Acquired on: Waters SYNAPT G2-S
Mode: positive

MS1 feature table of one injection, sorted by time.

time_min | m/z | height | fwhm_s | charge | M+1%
3.73 | 259.097 | 3.1e2 | 31 | - | -
3.73 | 195.139 | 2.3e2 | 49 | - | -
3.81 | 469.180 | 1.4e3 | 28 | - | -
3.81 | 149.097 | 1.4e3 | 15 | - | -
3.81 | 231.102 | 1.2e3 | 15 | - | -
3.81 | 407.166 | 1.2e3 | 16 | - | -
3.81 | 153.055 | 1.1e3 | 33 | - | -
3.81 | 499.116 | 1.0e3 | 20 | - | -
3.81 | 203.107 | 9.3e2 | 31 | - | -
3.81 | 173.079 | 8.7e2 | 81 | - | -
3.81 | 183.101 | 7.5e2 | 36 | - | -
3.81 | 369.115 | 4.8e2 | 28 | - | -
3.81 | 115.039 | 3.2e2 | 36 | - | -
3.81 | 263.123 | 2.2e2 | 28 | - | -
3.87 | 477.137 | 1.1e3 | 16 | - | -
3.87 | 161.097 | 1.0e3 | 16 | - | -
3.87 | 401.144 | 6.4e2 | 72 | - | -
3.87 | 166.959 | 3.2e2 | 59 | - | -
3.87 | 123.117 | 2.9e2 | 76 | - | -
3.92 | 113.987 | 1.4e3 | 16 | - | -
3.92 | 405.114 | 1.2e3 | 20 | - | -
3.92 | 323.166 | 9.5e2 | 15 | - | -
3.92 | 206.082 | 5.7e2 | 28 | - | -
4.00 | 251.125 | 1.4e3 | 16 | - | -
4.00 | 215.107 | 1.1e3 | 24 | - | -
4.00 | 407.132 | 1.1e3 | 23 | - | -
4.00 | 282.221 | 4.4e2 | 48 | - | -
4.00 | 190.095 | 2.8e2 | 28 | - | -
4.00 | 279.159 | 2.8e2 | 28 | - | -
4.00 | 261.128 | 2.4e2 | 44 | - | -
4.06 | 657.250 | 1.4e3 | 16 | - | -
4.06 | 250.900 | 6.0e2 | 61 | - | -
4.06 | 679.233 | 5.6e2 | 21 | - | -
4.06 | 191.143 | 4.5e2 | 48 | - | -
4.06 | 147.045 | 3.8e2 | 36 | - | -
4.06 | 213.923 | 3.4e2 | 51 | - | -
4.06 | 193.132 | 3.1e2 | 120 | - | -
4.06 | 174.128 | 2.9e2 | 33 | - | -
4.06 | 429.237 | 1.7e2 | 16 | - | -
4.14 | 126.972 | 1.1e3 | 233 | - | -
4.14 | 144.993 | 9.5e2 | 96 | - | -
4.14 | 145.930 | 2.6e2 | 43 | - | -
4.19 | 326.196 | 1.0e3 | 36 | - | -
4.19 | 136.932 | 9.7e2 | 193 | - | -
4.19 | 191.941 | 6.9e2 | 208 | - | -
4.19 | 233.079 | 4.0e2 | 24 | - | -
4.19 | 309.083 | 3.5e2 | 36 | - | -
4.19 | 467.191 | 3.3e2 | 24 | - | -
4.19 | 116.951 | 2.6e2 | 95 | - | -
4.19 | 138.964 | 1.9e2 | 33 | - | -
4.27 | 133.065 | 1.3e3 | 20 | - | -
4.27 | 399.163 | 9.4e2 | 41 | - | -
4.27 | 257.136 | 9.2e2 | 20 | - | -
4.27 | 182.058 | 8.6e2 | 115 | - | -
4.27 | 523.253 | 4.2e2 | 24 | - | -
4.27 | 195.101 | 4.2e2 | 48 | - | -
4.27 | 193.918 | 3.2e2 | 68 | - | -
4.27 | 286.919 | 2.4e2 | 20 | - | -
4.33 | 117.071 | 1.2e3 | 20 | - | -
4.33 | 279.097 | 9.9e2 | 25 | - | -
4.33 | 423.126 | 9.0e2 | 40 | - | -
4.33 | 279.156 | 3.6e2 | 33 | - | -
4.33 | 271.095 | 2.4e2 | 28 | - | -
4.33 | 201.887 | 2.3e2 | 40 | - | -
4.39 | 269.191 | 3.9e2 | 44 | - | -
4.47 | 103.055 | 1.0e3 | 23 | - | -
4.47 | 141.070 | 9.2e2 | 12 | - | -
4.47 | 455.182 | 8.7e2 | 20 | - | -
4.47 | 157.102 | 7.7e2 | 20 | - | -
4.47 | 155.086 | 6.4e2 | 28 | - | -
4.47 | 237.110 | 5.7e2 | 20 | - | -
4.47 | 229.157 | 4.8e2 | 33 | - | -
4.47 | 291.124 | 4.1e2 | 33 | - | -
4.52 | 203.071 | 1.4e3 | 16 | - | -
4.52 | 143.086 | 1.4e3 | 21 | - | -
4.52 | 132.082 | 1.4e3 | 31 | - | -
4.52 | 119.087 | 1.3e3 | 16 | - | -
4.52 | 232.997 | 1.3e3 | 12 | - | -
4.52 | 177.128 | 1.2e3 | 16 | - | -
4.52 | 131.086 | 1.2e3 | 16 | - | -
4.52 | 147.117 | 1.1e3 | 21 | - | -
4.52 | 187.112 | 1.1e3 | 31 | - | -
4.52 | 183.116 | 1.0e3 | 25 | - | -
4.52 | 159.030 | 1.0e3 | 16 | - | -
4.52 | 175.112 | 9.9e2 | 16 | - | -
4.52 | 235.095 | 9.2e2 | 28 | - | -
4.52 | 217.085 | 9.2e2 | 35 | - | -
4.52 | 189.128 | 8.1e2 | 28 | - | -
4.52 | 121.102 | 6.7e2 | 16 | - | -
4.52 | 173.097 | 5.0e2 | 51 | - | -
4.52 | 179.107 | 5.0e2 | 84 | - | -
4.52 | 109.065 | 4.9e2 | 36 | - | -
4.52 | 169.101 | 4.9e2 | 36 | - | -
4.52 | 161.134 | 3.6e2 | 28 | - | -
4.52 | 196.976 | 3.2e2 | 48 | - | -
4.60 | 235.132 | 8.4e2 | 56 | - | -
4.60 | 469.204 | 7.9e2 | 23 | - | -
4.66 | 130.967 | 8.4e2 | 171 | - | -
4.66 | 233.153 | 5.5e2 | 31 | - | -
4.66 | 273.109 | 4.8e2 | 44 | - | -
4.66 | 453.206 | 3.5e2 | 33 | - | -
4.66 | 111.969 | 3.4e2 | 87 | - | -
4.66 | 357.842 | 2.5e2 | 67 | - | -
4.74 | 303.075 | 2.6e2 | 28 | - | -
4.74 | 280.098 | 2.4e2 | 24 | - | -
4.80 | 294.142 | 1.1e3 | 23 | - | -
4.80 | 105.071 | 1.1e3 | 16 | - | -
4.80 | 141.019 | 7.5e2 | 24 | - | -
4.80 | 147.081 | 6.8e2 | 23 | - | -
4.80 | 291.120 | 6.1e2 | 20 | - | -
4.80 | 113.941 | 4.0e2 | 41 | - | -
4.85 | 223.094 | 5.0e2 | 33 | - | -
4.85 | 307.860 | 4.1e2 | 67 | - | -
4.85 | 138.973 | 2.9e2 | 36 | - | -
4.85 | 164.932 | 1.4e2 | 28 | - | -
4.93 | 245.895 | 8.9e2 | 151 | - | -
4.93 | 229.086 | 8.3e2 | 36 | - | -
4.93 | 237.110 | 7.6e2 | 16 | - | -
4.93 | 192.949 | 5.6e2 | 164 | - | -
4.93 | 411.201 | 4.3e2 | 33 | - | -
4.93 | 179.918 | 4.2e2 | 144 | - | -
4.93 | 453.213 | 4.0e2 | 20 | - | -
4.93 | 194.928 | 2.8e2 | 28 | - | -
4.93 | 191.142 | 2.6e2 | 16 | - | -
4.99 | 411.162 | 1.2e3 | 16 | - | -
4.99 | 163.076 | 1.1e3 | 36 | - | -
4.99 | 209.940 | 7.4e2 | 92 | - | -
4.99 | 221.117 | 7.0e2 | 28 | - | -
4.99 | 156.043 | 6.9e2 | 140 | - | -
4.99 | 201.958 | 4.4e2 | 31 | - | -
4.99 | 486.232 | 2.5e2 | 24 | - | -
4.99 | 232.986 | 2.0e2 | 24 | - | -
5.07 | 151.923 | 1.3e3 | 97 | - | -
5.07 | 159.957 | 9.3e2 | 87 | - | -
5.07 | 165.092 | 8.8e2 | 21 | - | -
5.07 | 223.907 | 7.1e2 | 125 | - | -
5.07 | 223.171 | 5.8e2 | 24 | - | -
5.07 | 222.958 | 2.7e2 | 56 | - | -
5.07 | 167.057 | 2.1e2 | 20 | - | -
5.07 | 178.122 | 1.8e2 | 24 | - | -
5.13 | 553.238 | 1.4e3 | 39 | - | -
5.13 | 289.102 | 7.4e2 | 13 | - | -
5.13 | 180.103 | 5.8e2 | 20 | - | -
5.13 | 214.918 | 5.3e2 | 140 | - | -
5.13 | 116.976 | 4.8e2 | 107 | - | -
5.13 | 102.014 | 3.1e2 | 112 | - | -
5.13 | 197.908 | 2.6e2 | 39 | - | -
5.20 | 501.101 | 8.1e2 | 23 | - | -
5.20 | 237.935 | 5.4e2 | 52 | - | -
5.20 | 114.967 | 3.3e2 | 31 | - | -
5.20 | 150.916 | 2.3e2 | 23 | - | -
5.20 | 213.110 | 2.3e2 | 20 | - | -
5.20 | 143.960 | 2.3e2 | 43 | - | -
5.20 | 219.929 | 2.0e2 | 41 | - | -
5.20 | 166.960 | 1.9e2 | 39 | - | -
5.20 | 277.105 | 1.6e2 | 23 | - | -
5.26 | 385.147 | 1.4e3 | 24 | 1 | 12
5.26 | 208.944 | 1.0e3 | 87 | - | -
5.26 | 112.956 | 9.3e2 | 203 | - | -
5.26 | 287.100 | 7.8e2 | 103 | - | -
5.26 | 196.913 | 5.3e2 | 168 | - | -
5.26 | 453.207 | 4.5e2 | 15 | - | -
5.26 | 288.922 | 4.3e2 | 107 | - | -
5.26 | 279.863 | 3.1e2 | 24 | - | -
5.26 | 135.045 | 2.9e2 | 48 | - | -
5.26 | 119.089 | 2.3e2 | 23 | - | -
5.26 | 289.129 | 2.2e2 | 36 | - | -
5.32 | 218.929 | 1.1e3 | 164 | - | -
5.32 | 117.935 | 9.4e2 | 135 | - | -
5.32 | 158.962 | 9.0e2 | 175 | - | -
5.32 | 177.055 | 7.0e2 | 28 | - | -
5.32 | 213.923 | 4.1e2 | 72 | - | -
5.32 | 101.940 | 3.6e2 | 92 | - | -
5.32 | 174.129 | 2.4e2 | 41 | - | -
5.40 | 383.132 | 1.3e3 | 24 | - | -
5.40 | 207.101 | 1.1e3 | 16 | - | -
5.40 | 209.928 | 6.3e2 | 51 | - | -
5.40 | 220.935 | 4.3e2 | 28 | - | -
5.45 | 142.967 | 6.7e2 | 220 | - | -
5.45 | 110.010 | 5.6e2 | 52 | - | -
5.45 | 286.922 | 5.1e2 | 31 | - | -
5.45 | 149.023 | 2.5e2 | 48 | - | -
5.53 | 769.980 | 1.1e3 | 21 | - | -
5.53 | 769.781 | 9.3e2 | 20 | - | -
5.53 | 181.933 | 5.2e2 | 189 | - | -
5.53 | 309.937 | 4.2e2 | 67 | - | -
5.53 | 124.957 | 4.1e2 | 28 | - | -
5.53 | 325.055 | 2.9e2 | 20 | - | -
5.53 | 178.124 | 2.2e2 | 20 | - | -
5.59 | 769.579 | 1.4e3 | 15 | - | -
5.59 | 175.076 | 1.1e3 | 28 | - | -
5.59 | 641.819 | 9.1e2 | 13 | - | -
5.59 | 331.209 | 6.2e2 | 20 | - | -
5.59 | 731.374 | 4.6e2 | 24 | - | -
5.59 | 135.993 | 3.2e2 | 112 | - | -
5.67 | 236.939 | 1.1e3 | 133 | - | -
5.67 | 425.142 | 9.9e2 | 24 | - | -
5.67 | 167.918 | 7.7e2 | 192 | - | -
5.67 | 473.200 | 7.2e2 | 25 | - | -
5.67 | 107.050 | 4.9e2 | 36 | - | -
5.67 | 138.990 | 3.9e2 | 28 | - | -
5.72 | 223.094 | 8.0e2 | 32 | - | -
5.72 | 407.130 | 7.1e2 | 20 | - | -
5.72 | 410.148 | 5.2e2 | 20 | - | -
5.72 | 143.960 | 3.0e2 | 28 | - | -
5.78 | 273.094 | 3.8e2 | 33 | - | -
5.78 | 145.930 | 2.9e2 | 72 | - | -
5.86 | 130.051 | 1.1e3 | 20 | - | -
5.86 | 311.143 | 1.0e3 | 20 | - | -
5.86 | 269.136 | 7.3e2 | 25 | - | -
5.86 | 103.956 | 4.9e2 | 36 | - | -
5.92 | 236.168 | 9.8e2 | 53 | - | -
5.92 | 149.061 | 9.2e2 | 37 | - | -
5.92 | 363.216 | 7.5e2 | 28 | - | -
5.92 | 447.129 | 5.5e2 | 33 | - | -
5.92 | 131.951 | 5.2e2 | 176 | - | -
5.92 | 467.184 | 4.9e2 | 23 | - | -
5.92 | 361.147 | 4.5e2 | 28 | - | -
5.92 | 415.158 | 3.9e2 | 32 | - | -
6.00 | 155.086 | 1.3e3 | 24 | - | -
6.00 | 385.147 | 1.3e3 | 41 | - | -
6.00 | 141.070 | 1.3e3 | 52 | - | -
6.00 | 128.063 | 1.3e3 | 57 | - | -
6.00 | 235.169 | 1.1e3 | 77 | - | -
6.00 | 143.086 | 1.1e3 | 37 | - | -
6.00 | 171.118 | 1.0e3 | 21 | - | -
6.00 | 130.066 | 9.9e2 | 20 | - | -
6.00 | 301.075 | 7.9e2 | 244 | - | -
6.00 | 499.214 | 7.7e2 | 28 | - | -
6.00 | 383.132 | 6.5e2 | 17 | - | -
6.00 | 449.184 | 5.3e2 | 20 | - | -
6.00 | 205.086 | 4.1e2 | 32 | - | -
6.00 | 261.129 | 3.6e2 | 40 | - | -
6.06 | 245.117 | 1.5e3 | 45 | - | -
6.06 | 219.138 | 1.4e3 | 40 | - | -
6.06 | 229.141 | 1.4e3 | 24 | - | -
6.06 | 455.221 | 1.4e3 | 20 | - | -
6.06 | 173.133 | 1.2e3 | 73 | - | -
6.06 | 175.076 | 9.0e2 | 32 | - | -
6.06 | 277.107 | 8.3e2 | 25 | - | -
6.06 | 479.153 | 6.8e2 | 28 | - | -
6.06 | 317.120 | 4.9e2 | 28 | - | -
6.06 | 261.111 | 4.9e2 | 20 | - | -
6.14 | 193.121 | 1.3e3 | 20 | - | -
6.14 | 217.123 | 1.0e3 | 37 | - | -
6.14 | 427.158 | 8.8e2 | 37 | - | -
6.14 | 453.165 | 6.7e2 | 28 | - | -
6.14 | 207.111 | 4.8e2 | 48 | - | -
6.20 | 105.071 | 1.4e3 | 57 | - | -
6.20 | 135.081 | 9.7e2 | 60 | - | -
6.20 | 165.070 | 9.2e2 | 37 | - | -
6.20 | 121.065 | 7.7e2 | 53 | - | -
6.20 | 159.081 | 6.6e2 | 25 | - | -
6.20 | 157.102 | 6.5e2 | 73 | - | -
6.20 | 239.089 | 5.6e2 | 37 | - | -
6.25 | 187.148 | 1.3e3 | 20 | - | -
6.25 | 107.086 | 1.1e3 | 49 | - | -
6.25 | 233.154 | 1.1e3 | 37 | - | -
6.25 | 311.147 | 8.8e2 | 15 | - | -
6.25 | 259.094 | 7.4e2 | 48 | - | -
6.25 | 181.073 | 6.0e2 | 113 | - | -
6.25 | 273.167 | 4.4e2 | 64 | - | -
6.33 | 205.159 | 1.4e3 | 36 | - | -
6.33 | 315.178 | 1.4e3 | 32 | - | -
6.33 | 335.222 | 1.2e3 | 29 | - | -
6.33 | 149.133 | 1.2e3 | 44 | - | -
6.33 | 399.201 | 1.1e3 | 36 | - | -
6.33 | 319.161 | 1.0e3 | 33 | - | -
6.33 | 321.168 | 5.8e2 | 89 | - | -
6.39 | 145.102 | 1.3e3 | 77 | - | -
6.39 | 167.107 | 1.3e3 | 42 | - | -
6.39 | 511.250 | 1.2e3 | 29 | - | -
6.39 | 261.147 | 1.1e3 | 40 | - | -
6.39 | 137.096 | 1.1e3 | 29 | - | -
6.39 | 215.107 | 1.1e3 | 28 | - | -
6.39 | 239.164 | 8.9e2 | 40 | - | -
6.39 | 233.079 | 8.9e2 | 37 | - | -
6.39 | 129.070 | 7.1e2 | 90 | - | -
6.39 | 537.264 | 6.3e2 | 62 | - | -
6.39 | 152.063 | 6.1e2 | 37 | - | -
6.39 | 274.114 | 5.9e2 | 33 | - | -
6.39 | 259.132 | 5.9e2 | 29 | - | -
6.39 | 185.115 | 5.2e2 | 85 | - | -
6.39 | 297.183 | 4.4e2 | 25 | - | -
6.47 | 221.117 | 8.6e2 | 57 | - | -
6.47 | 114.066 | 6.8e2 | 52 | - | -
6.47 | 273.186 | 6.2e2 | 57 | - | -
6.53 | 453.173 | 1.4e3 | 37 | - | -
6.53 | 349.198 | 1.2e3 | 37 | - | -
6.53 | 476.191 | 1.2e3 | 28 | - | -
6.53 | 205.122 | 9.0e2 | 70 | - | -
6.53 | 163.112 | 8.9e2 | 36 | - | -
6.53 | 337.162 | 8.9e2 | 28 | - | -
6.53 | 427.193 | 7.9e2 | 53 | - | -
6.53 | 305.173 | 5.9e2 | 68 | - | -
6.53 | 393.223 | 5.2e2 | 60 | - | -
6.53 | 351.179 | 4.4e2 | 37 | - | -
6.61 | 247.170 | 1.3e3 | 42 | - | -
6.61 | 314.175 | 1.3e3 | 28 | - | -
6.61 | 241.195 | 1.3e3 | 37 | - | -
6.61 | 221.154 | 1.1e3 | 65 | - | -
6.61 | 381.191 | 1.0e3 | 25 | - | -
6.61 | 109.102 | 9.6e2 | 65 | - | -
6.61 | 199.149 | 6.5e2 | 57 | - | -
6.61 | 365.193 | 6.5e2 | 69 | - | -
6.61 | 319.153 | 5.8e2 | 33 | - | -
6.61 | 333.205 | 4.9e2 | 72 | - | -
6.61 | 455.161 | 4.8e2 | 25 | - | -
6.61 | 191.143 | 4.2e2 | 37 | - | -
6.61 | 215.143 | 3.8e2 | 28 | - | -
6.67 | 297.222 | 1.4e3 | 36 | - | -
6.67 | 217.033 | 1.1e3 | 40 | - | -
6.67 | 415.193 | 1.1e3 | 57 | - | -
6.67 | 249.148 | 1.1e3 | 32 | - | -
6.67 | 263.163 | 9.8e2 | 53 | - | -
6.67 | 185.133 | 8.2e2 | 89 | - | -
6.67 | 331.189 | 7.9e2 | 57 | - | -
6.67 | 249.185 | 6.4e2 | 37 | - | -
6.67 | 303.157 | 5.8e2 | 20 | - | -
6.67 | 425.215 | 4.9e2 | 33 | - | -
6.67 | 323.146 | 4.9e2 | 57 | - | -
6.67 | 259.169 | 3.8e2 | 57 | - | -
6.73 | 189.164 | 8.9e2 | 40 | - | -
6.73 | 285.129 | 6.5e2 | 28 | - | -
6.73 | 281.226 | 5.4e2 | 45 | - | -
6.73 | 215.125 | 4.8e2 | 32 | - | -
6.81 | 118.066 | 1.4e3 | 65 | - | -
6.81 | 175.112 | 1.2e3 | 20 | - | -
6.81 | 589.300 | 8.8e2 | 28 | - | -
6.81 | 277.177 | 6.6e2 | 40 | - | -
6.81 | 347.185 | 4.0e2 | 49 | - | -
6.87 | 203.143 | 1.1e3 | 72 | - | -
6.87 | 265.179 | 9.9e2 | 45 | - | -
6.87 | 319.190 | 9.4e2 | 32 | - | -
6.87 | 465.208 | 9.2e2 | 21 | - | -
6.87 | 344.188 | 8.6e2 | 44 | - | -
6.87 | 345.173 | 5.2e2 | 20 | - | -
6.87 | 287.100 | 3.7e2 | 60 | - | -
6.87 | 509.234 | 3.0e2 | 45 | - | -
6.95 | 147.117 | 1.3e3 | 62 | - | -
6.95 | 323.183 | 9.9e2 | 57 | - | -
6.95 | 175.149 | 8.9e2 | 98 | - | -
6.95 | 391.207 | 8.8e2 | 49 | - | -
6.95 | 651.369 | 7.1e2 | 25 | - | -
6.95 | 189.128 | 7.0e2 | 69 | - | -
6.95 | 481.201 | 5.9e2 | 35 | - | -
6.95 | 339.267 | 3.0e2 | 28 | - | -
7.01 | 207.175 | 6.6e2 | 43 | - | -
7.01 | 511.255 | 6.4e2 | 37 | - | -
7.01 | 535.243 | 4.8e2 | 40 | - | -
7.01 | 207.111 | 4.4e2 | 107 | - | -
7.09 | 251.164 | 1.4e3 | 33 | - | -
7.09 | 309.168 | 7.8e2 | 73 | - | -
7.09 | 215.180 | 7.4e2 | 33 | - | -
7.09 | 308.207 | 6.2e2 | 28 | - | -
7.09 | 429.240 | 6.1e2 | 44 | - | -
7.14 | 163.149 | 7.1e2 | 70 | - | -
7.14 | 220.113 | 5.6e2 | 69 | - | -
7.14 | 523.285 | 3.4e2 | 20 | - | -
7.14 | 401.214 | 3.1e2 | 20 | - | -
7.14 | 201.956 | 3.0e2 | 67 | - | -
7.20 | 384.275 | 8.6e2 | 33 | - | -
7.20 | 343.263 | 6.3e2 | 25 | - | -
7.20 | 137.964 | 3.5e2 | 56 | - | -
7.28 | 513.268 | 1.4e3 | 16 | - | -
7.28 | 279.232 | 3.3e2 | 25 | - | -
7.28 | 157.085 | 3.1e2 | 97 | - | -
7.28 | 375.217 | 2.7e2 | 28 | - | -
7.34 | 455.223 | 9.2e2 | 40 | - | -
7.34 | 289.179 | 5.6e2 | 45 | - | -
7.34 | 207.099 | 2.9e2 | 36 | - | -
7.34 | 337.196 | 2.9e2 | 16 | - | -
7.34 | 305.154 | 2.9e2 | 56 | - | -
7.34 | 161.134 | 2.4e2 | 39 | - | -
7.34 | 279.195 | 2.2e2 | 31 | - | -
7.47 | 291.157 | 7.0e2 | 60 | - | -
7.47 | 519.256 | 4.7e2 | 16 | - | -
7.47 | 359.181 | 4.2e2 | 23 | - | -
7.47 | 321.207 | 2.5e2 | 39 | - | -
7.47 | 123.043 | 2.0e2 | 20 | - | -
7.55 | 405.223 | 1.0e3 | 16 | - | -
7.55 | 231.120 | 1.9e2 | 33 | - | -
7.55 | 335.127 | 1.7e2 | 16 | - | -
7.61 | 449.250 | 1.3e3 | 20 | - | -
7.61 | 493.276 | 9.4e2 | 31 | - | -
7.61 | 285.145 | 8.1e2 | 24 | - | -
7.61 | 323.183 | 6.2e2 | 28 | - | -
7.61 | 421.218 | 3.5e2 | 20 | - | -
7.61 | 182.960 | 2.3e2 | 33 | - | -
7.67 | 228.268 | 1.4e3 | 20 | - | -
7.67 | 251.127 | 1.0e3 | 15 | - | -
7.67 | 289.128 | 3.7e2 | 36 | - | -
7.67 | 230.142 | 3.5e2 | 52 | - | -
7.67 | 142.987 | 3.0e2 | 43 | - | -
7.67 | 135.045 | 3.0e2 | 43 | - | -
7.67 | 112.967 | 2.7e2 | 72 | - | -
7.74 | 371.162 | 6.6e2 | 23 | - | -
7.74 | 345.204 | 6.2e2 | 16 | - | -
7.74 | 285.129 | 2.3e2 | 31 | - | -
7.74 | 125.072 | 2.2e2 | 33 | - | -
